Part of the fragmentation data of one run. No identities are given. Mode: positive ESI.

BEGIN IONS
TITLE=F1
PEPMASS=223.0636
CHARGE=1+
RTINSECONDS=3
209.0133 100
204.0514 27
179.9661 26
118.8415 20
110.1470 23
91.0582 24
83.0498 23
END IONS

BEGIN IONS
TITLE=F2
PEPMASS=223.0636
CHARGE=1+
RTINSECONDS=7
209.0133 100
164.8466 22
113.9908 23
82.9729 20
54.0257 23
END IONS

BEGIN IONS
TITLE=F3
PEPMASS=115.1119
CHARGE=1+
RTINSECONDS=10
108.9600 5
96.9958 9
95.0168 22
92.0576 6
91.0583 100
90.9485 20
81.0011 5
END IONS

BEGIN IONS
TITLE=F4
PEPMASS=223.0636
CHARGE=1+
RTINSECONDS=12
192.9657 84
169.9344 75
155.1528 66
91.0581 100
77.9055 85
END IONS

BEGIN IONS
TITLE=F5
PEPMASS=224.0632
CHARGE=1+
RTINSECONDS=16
214.6025 17
209.0132 34
173.5256 100
173.5166 33
152.9445 19
122.3153 17
118.8127 17
89.4536 15
82.4718 16
79.2734 18
67.5513 15
63.6071 17
62.3061 17
58.9888 16
END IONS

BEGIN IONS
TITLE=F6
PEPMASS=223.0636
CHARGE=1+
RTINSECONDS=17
209.0135 30
184.5627 7
173.5217 100
170.2890 7
161.8610 6
134.0764 7
126.3447 6
81.5031 6
80.8550 7
59.6269 6
END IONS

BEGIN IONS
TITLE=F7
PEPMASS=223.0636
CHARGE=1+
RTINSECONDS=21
209.0132 100
169.9332 26
91.0582 25
80.0857 21
END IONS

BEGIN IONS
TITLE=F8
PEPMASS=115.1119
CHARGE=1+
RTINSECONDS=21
108.9593 8
96.9959 19
95.0166 17
94.9609 6
91.0582 100
90.9485 23
81.0011 5
71.0499 5
69.9953 5
66.9937 5
END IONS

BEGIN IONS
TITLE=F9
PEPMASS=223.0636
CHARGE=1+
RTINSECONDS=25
209.0135 100
106.0000 25
98.0521 22
54.0586 21
END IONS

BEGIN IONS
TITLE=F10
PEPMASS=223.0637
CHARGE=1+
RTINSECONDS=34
209.0134 100
194.9225 24
176.9125 42
158.9021 50
113.9036 36
103.9452 21
END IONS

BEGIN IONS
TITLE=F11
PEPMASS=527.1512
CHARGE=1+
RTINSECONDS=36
401.1143 5
400.4627 3
275.0705 44
255.9109 3
226.0410 3
162.9899 3
149.0301 100
END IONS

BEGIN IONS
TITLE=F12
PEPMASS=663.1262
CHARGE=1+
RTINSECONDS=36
613.8835 6
401.1119 38
275.0709 65
201.0564 6
149.0300 100
123.0865 5
100.0848 6
56.0364 5
51.9384 6
END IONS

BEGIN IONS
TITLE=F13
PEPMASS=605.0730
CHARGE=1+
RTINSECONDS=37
411.0685 5
401.1133 8
386.3737 4
386.3465 4
275.0709 45
261.9398 4
171.1587 3
149.0301 100
127.9846 4
104.9862 3
102.0446 4
90.0370 4
70.9818 3
56.8935 3
END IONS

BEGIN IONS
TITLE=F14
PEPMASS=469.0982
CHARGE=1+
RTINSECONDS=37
290.0058 7
275.0727 11
201.2005 7
157.8404 7
149.0300 100
105.8453 6
90.0087 6
65.9762 6
54.9069 7
END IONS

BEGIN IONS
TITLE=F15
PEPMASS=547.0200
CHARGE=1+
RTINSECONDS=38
238.9660 21
222.2406 18
199.1628 19
149.0309 100
58.9669 18
END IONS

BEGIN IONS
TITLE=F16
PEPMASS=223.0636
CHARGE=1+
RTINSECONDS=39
209.0136 100
205.9536 14
139.1700 13
77.0100 14
70.0789 12
65.9576 11
57.0827 13
52.0014 13
END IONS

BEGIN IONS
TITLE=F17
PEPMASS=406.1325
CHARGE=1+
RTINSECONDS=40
386.2746 9
326.9715 10
313.9637 14
303.1003 10
287.8964 8
272.9725 8
268.9846 10
234.0356 8
221.0202 15
104.1074 100
82.8659 9
END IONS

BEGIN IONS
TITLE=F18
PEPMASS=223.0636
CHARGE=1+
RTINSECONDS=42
215.9655 25
209.0132 100
193.8547 26
158.1127 26
135.9607 23
106.0162 29
END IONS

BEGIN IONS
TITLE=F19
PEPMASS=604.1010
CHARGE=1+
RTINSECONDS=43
384.1145 3
378.9897 5
363.4504 3
341.0953 4
299.0242 5
221.0206 7
175.9864 3
104.1073 100
END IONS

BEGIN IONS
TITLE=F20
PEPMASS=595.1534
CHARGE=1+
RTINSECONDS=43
398.8220 7
280.0925 100
243.9951 5
221.0191 92
104.1080 80
97.9341 5
95.1121 5
75.9690 5
53.0427 4
END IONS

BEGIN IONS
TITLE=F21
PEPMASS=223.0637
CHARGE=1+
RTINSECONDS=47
209.0136 100
153.8019 33
85.0806 25
80.9142 29
76.0748 27
END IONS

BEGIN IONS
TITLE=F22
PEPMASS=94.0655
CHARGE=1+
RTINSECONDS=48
94.0656 100
91.0552 73
56.9759 15
50.9552 11
END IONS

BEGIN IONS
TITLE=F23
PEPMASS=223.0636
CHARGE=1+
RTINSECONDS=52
209.0132 100
149.0239 23
147.0778 22
97.0475 21
END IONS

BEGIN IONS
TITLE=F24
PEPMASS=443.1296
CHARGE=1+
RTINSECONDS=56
370.0793 8
290.0677 7
260.0783 5
257.0156 3
242.0679 13
167.0909 3
166.0865 100
93.0241 3
65.9946 4
END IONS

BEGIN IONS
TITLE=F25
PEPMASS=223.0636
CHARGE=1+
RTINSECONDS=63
209.0134 100
164.8168 15
119.9999 14
87.0066 16
81.8711 16
END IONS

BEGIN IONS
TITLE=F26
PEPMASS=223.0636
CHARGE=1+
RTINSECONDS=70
207.0350 97
188.8017 90
188.0965 91
172.0807 86
155.8121 86
91.0580 100
70.0266 83
62.0945 81
61.0814 87
60.9004 82
END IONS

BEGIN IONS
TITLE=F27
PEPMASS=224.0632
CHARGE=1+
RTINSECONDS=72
212.9438 100
192.9566 73
90.9116 80
90.1083 79
67.0568 80
END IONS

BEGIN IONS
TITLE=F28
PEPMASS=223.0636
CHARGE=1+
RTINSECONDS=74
215.8421 21
209.1819 23
209.0135 100
88.9666 18
51.0506 20
END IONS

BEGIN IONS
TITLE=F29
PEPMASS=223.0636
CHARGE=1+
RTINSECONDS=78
209.0129 100
119.8992 33
88.0600 29
76.9316 30
END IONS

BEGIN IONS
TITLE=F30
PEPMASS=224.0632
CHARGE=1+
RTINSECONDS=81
209.9280 15
209.0130 24
173.5240 100
166.3421 15
165.6650 11
92.2813 13
76.2535 14
67.1118 14
55.2571 13
54.2687 13
52.6264 13
END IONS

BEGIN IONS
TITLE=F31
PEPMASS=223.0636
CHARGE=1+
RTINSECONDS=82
209.0134 100
205.0205 23
151.9600 20
141.1398 22
138.8829 19
118.8462 20
90.9489 21
88.9245 21
52.0637 19
END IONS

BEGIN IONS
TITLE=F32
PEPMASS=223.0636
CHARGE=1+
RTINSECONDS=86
209.0133 100
189.1984 30
178.1780 27
155.9409 25
135.1540 25
91.0582 26
50.9236 24
END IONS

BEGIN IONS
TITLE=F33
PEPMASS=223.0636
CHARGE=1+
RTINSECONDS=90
209.0130 100
191.0354 77
114.9330 59
97.0269 60
56.9265 52
END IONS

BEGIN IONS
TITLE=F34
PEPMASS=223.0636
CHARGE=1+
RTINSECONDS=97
209.0129 100
192.9651 51
188.9153 49
70.9834 42
END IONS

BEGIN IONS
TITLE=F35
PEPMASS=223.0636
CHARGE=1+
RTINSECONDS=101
209.0138 100
158.1227 17
120.1304 18
103.8827 18
END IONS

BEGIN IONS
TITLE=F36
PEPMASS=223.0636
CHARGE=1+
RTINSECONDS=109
209.0137 100
179.1457 27
93.9342 24
61.0051 23
58.0826 26
57.9569 23
END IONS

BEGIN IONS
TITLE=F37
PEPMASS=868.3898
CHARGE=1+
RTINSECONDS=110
706.4604 7
290.1349 61
222.7909 5
215.1026 45
168.1555 6
161.0924 100
120.0226 5
102.8953 5
90.0507 6
END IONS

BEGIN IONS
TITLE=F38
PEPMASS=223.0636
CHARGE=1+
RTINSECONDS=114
210.3582 11
209.0121 77
173.5284 42
173.5189 100
171.0958 12
141.6440 10
139.7408 10
133.5927 11
120.4968 10
102.7730 11
101.7859 14
77.9321 10
70.2159 10
56.3695 10
55.6444 10
END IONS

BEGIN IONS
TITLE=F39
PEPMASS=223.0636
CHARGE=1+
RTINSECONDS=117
209.0136 100
197.2059 25
180.9928 22
175.2258 22
168.1789 26
147.1373 22
128.8301 27
118.8596 24
89.0314 20
74.9001 20
61.9813 23
54.9949 22
END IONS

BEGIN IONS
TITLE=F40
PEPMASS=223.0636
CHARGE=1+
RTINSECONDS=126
213.8314 23
209.0133 100
176.9656 17
91.0583 17
END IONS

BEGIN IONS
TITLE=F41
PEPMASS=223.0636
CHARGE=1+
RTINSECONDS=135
216.0764 19
209.0131 100
152.0184 20
149.0243 24
91.0581 28
51.9656 20
END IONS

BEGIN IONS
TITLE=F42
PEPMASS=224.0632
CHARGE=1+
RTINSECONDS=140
209.0133 100
64.0879 70
57.0022 78
56.0270 91
END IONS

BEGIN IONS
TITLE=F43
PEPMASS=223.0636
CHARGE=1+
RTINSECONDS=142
206.6882 16
197.4749 16
185.4423 15
175.2435 15
173.5228 100
161.4073 19
161.3998 17
156.4744 16
111.3927 17
93.2365 16
91.0580 19
86.3650 16
86.0017 15
72.7181 19
END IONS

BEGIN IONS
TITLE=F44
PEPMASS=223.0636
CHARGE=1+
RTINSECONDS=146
219.0320 76
177.1979 83
164.9886 95
155.0076 87
142.0508 96
116.8361 100
110.1252 88
73.9254 84
69.9138 84
54.9245 83
END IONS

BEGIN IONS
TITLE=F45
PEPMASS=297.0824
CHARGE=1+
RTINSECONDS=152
283.0311 100
267.0014 33
182.1659 6
153.0649 7
113.0577 6
50.9904 5
END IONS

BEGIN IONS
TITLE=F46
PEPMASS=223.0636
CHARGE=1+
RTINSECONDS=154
173.5284 25
173.5208 100
119.1913 19
112.7947 20
98.0820 18
91.0580 19
69.2756 17
57.1154 17
END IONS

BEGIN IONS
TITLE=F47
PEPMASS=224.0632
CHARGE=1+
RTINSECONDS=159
209.0136 100
167.9350 70
136.0074 63
94.0531 67
55.0502 69
END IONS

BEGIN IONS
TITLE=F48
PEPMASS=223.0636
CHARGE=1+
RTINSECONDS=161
209.0116 100
173.5261 55
173.5170 26
137.8437 19
122.1709 14
106.1411 13
100.3769 13
85.7236 12
84.6108 13
78.7543 16
74.5087 16
63.6169 14
61.8414 12
61.7254 14
59.2127 14
53.2375 13
END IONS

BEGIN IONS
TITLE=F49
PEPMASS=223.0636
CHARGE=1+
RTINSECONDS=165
209.0138 100
175.1496 23
163.9421 21
160.9121 22
115.9268 23
54.9071 20
END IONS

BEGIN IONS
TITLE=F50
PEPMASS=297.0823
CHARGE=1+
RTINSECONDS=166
284.0319 9
283.0308 100
273.7484 6
267.0002 43
265.0225 7
262.9327 7
175.1492 6
114.9943 6
102.1103 6
91.0581 12
89.1004 5
87.9656 6
66.0785 5
52.9697 5
51.0033 5
END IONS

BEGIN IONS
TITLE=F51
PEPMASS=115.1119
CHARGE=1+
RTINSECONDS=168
108.9592 4
96.9961 18
95.0167 7
93.0375 4
92.0577 5
91.0582 100
90.9485 16
82.0965 4
81.0008 8
END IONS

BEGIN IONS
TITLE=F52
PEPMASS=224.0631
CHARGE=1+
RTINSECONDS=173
209.0136 100
139.0748 62
139.0452 57
87.8860 62
END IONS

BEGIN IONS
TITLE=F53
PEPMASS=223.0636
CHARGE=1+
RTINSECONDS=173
209.8508 18
209.0135 100
151.0902 18
79.0882 14
END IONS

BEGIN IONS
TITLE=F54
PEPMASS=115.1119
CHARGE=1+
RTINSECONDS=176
105.0741 4
96.9960 18
95.0166 13
91.0577 100
90.9486 17
81.0009 9
77.9293 3
72.1029 4
52.8975 4
END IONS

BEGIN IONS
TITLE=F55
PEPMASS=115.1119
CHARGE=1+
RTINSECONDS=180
108.9591 7
96.9958 11
95.0168 16
93.0373 6
92.0615 5
91.0582 100
90.9485 19
81.0010 7
72.1003 4
59.8962 3
END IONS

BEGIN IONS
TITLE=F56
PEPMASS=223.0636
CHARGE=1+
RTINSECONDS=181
177.8176 20
136.9542 53
132.9958 31
121.8917 22
120.8582 20
118.9434 24
117.0505 21
90.9878 24
90.9485 100
END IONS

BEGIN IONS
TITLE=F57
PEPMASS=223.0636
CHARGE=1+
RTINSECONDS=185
209.0132 100
129.9721 21
118.9436 35
64.0611 20
END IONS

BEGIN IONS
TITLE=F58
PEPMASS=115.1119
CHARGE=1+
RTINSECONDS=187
108.9591 7
96.9960 16
95.0167 8
93.0375 6
91.0582 100
90.9486 19
81.0008 9
55.9366 4
END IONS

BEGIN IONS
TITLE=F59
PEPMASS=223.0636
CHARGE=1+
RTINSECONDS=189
209.0133 100
172.1740 21
98.8845 22
78.0031 21
END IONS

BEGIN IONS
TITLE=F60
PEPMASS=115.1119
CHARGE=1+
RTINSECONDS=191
108.9592 5
96.9957 12
95.0167 7
91.0583 100
90.9485 19
81.0010 8
75.9833 4
62.9282 5
58.9038 4
END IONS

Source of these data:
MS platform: Thermo Fusion
Run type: standard
Material: metabolite standards
Data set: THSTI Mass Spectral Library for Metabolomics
